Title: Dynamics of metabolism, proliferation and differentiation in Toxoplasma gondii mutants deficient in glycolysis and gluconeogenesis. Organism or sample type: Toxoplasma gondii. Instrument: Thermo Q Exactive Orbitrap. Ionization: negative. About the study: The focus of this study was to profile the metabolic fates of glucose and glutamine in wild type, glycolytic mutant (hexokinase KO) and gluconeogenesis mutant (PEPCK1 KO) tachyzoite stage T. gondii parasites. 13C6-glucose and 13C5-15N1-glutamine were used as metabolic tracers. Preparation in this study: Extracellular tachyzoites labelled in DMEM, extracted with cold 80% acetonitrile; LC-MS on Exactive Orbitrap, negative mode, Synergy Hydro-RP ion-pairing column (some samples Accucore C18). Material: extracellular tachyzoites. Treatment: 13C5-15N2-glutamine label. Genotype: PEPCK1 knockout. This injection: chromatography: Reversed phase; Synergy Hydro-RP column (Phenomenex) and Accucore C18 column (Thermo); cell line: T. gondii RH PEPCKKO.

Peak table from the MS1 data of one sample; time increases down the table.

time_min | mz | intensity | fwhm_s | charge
1.19 | 146.982 | 1.3e5 | 2 | -
1.19 | 164.011 | 1.1e5 | 1 | -
1.19 | 409.001 | 8.3e4 | 5 | -
1.19 | 497.191 | 6.6e4 | 2 | -
1.19 | 303.083 | 1.3e5 | 3 | -
1.19 | 289.057 | 1.2e5 | 3 | -
1.20 | 129.031 | 1.5e5 | 5 | -
1.20 | 233.102 | 1.5e5 | 5 | -
1.20 | 476.193 | 1.1e5 | 3 | -
1.20 | 336.117 | 9.3e4 | 3 | -
1.20 | 191.019 | 3.5e5 | 8 | -
1.20 | 251.963 | 2.4e5 | 5 | -
1.20 | 317.099 | 2.3e5 | 4 | -
1.20 | 200.060 | 1.9e5 | 2 | -
1.20 | 289.104 | 1.7e5 | 5 | -
1.20 | 180.066 | 1.4e5 | 7 | -
1.20 | 309.922 | 1.4e5 | 4 | -
1.20 | 193.000 | 7.5e4 | 3 | -
1.21 | 326.093 | 1.1e5 | 3 | -
1.21 | 324.096 | 2.8e5 | 5 | -
1.21 | 238.946 | 1.9e5 | 4 | -
1.21 | 236.856 | 1.2e5 | 5 | -
1.21 | 439.072 | 1.0e5 | 4 | -
1.21 | 236.949 | 2.3e5 | 4 | -
1.21 | 130.050 | 1.1e5 | 7 | -
1.21 | 296.081 | 1.1e5 | 3 | -
1.21 | 216.918 | 1.0e5 | 3 | -
1.21 | 188.100 | 9.1e4 | 2 | -
1.21 | 244.888 | 7.6e4 | 2 | -
1.22 | 417.162 | 1.8e5 | 7 | -
1.22 | 261.134 | 1.7e5 | 2 | -
1.22 | 278.071 | 1.5e5 | 3 | -
1.22 | 388.089 | 1.1e5 | 2 | -
1.22 | 240.981 | 1.0e5 | 4 | -
1.22 | 357.141 | 1.7e5 | 4 | -
1.22 | 479.182 | 1.0e5 | 4 | -
1.22 | 294.086 | 9.7e4 | 5 | -
1.23 | 268.102 | 1.7e5 | 3 | -
1.23 | 336.133 | 1.5e5 | 5 | -
1.23 | 222.867 | 9.4e4 | 8 | -
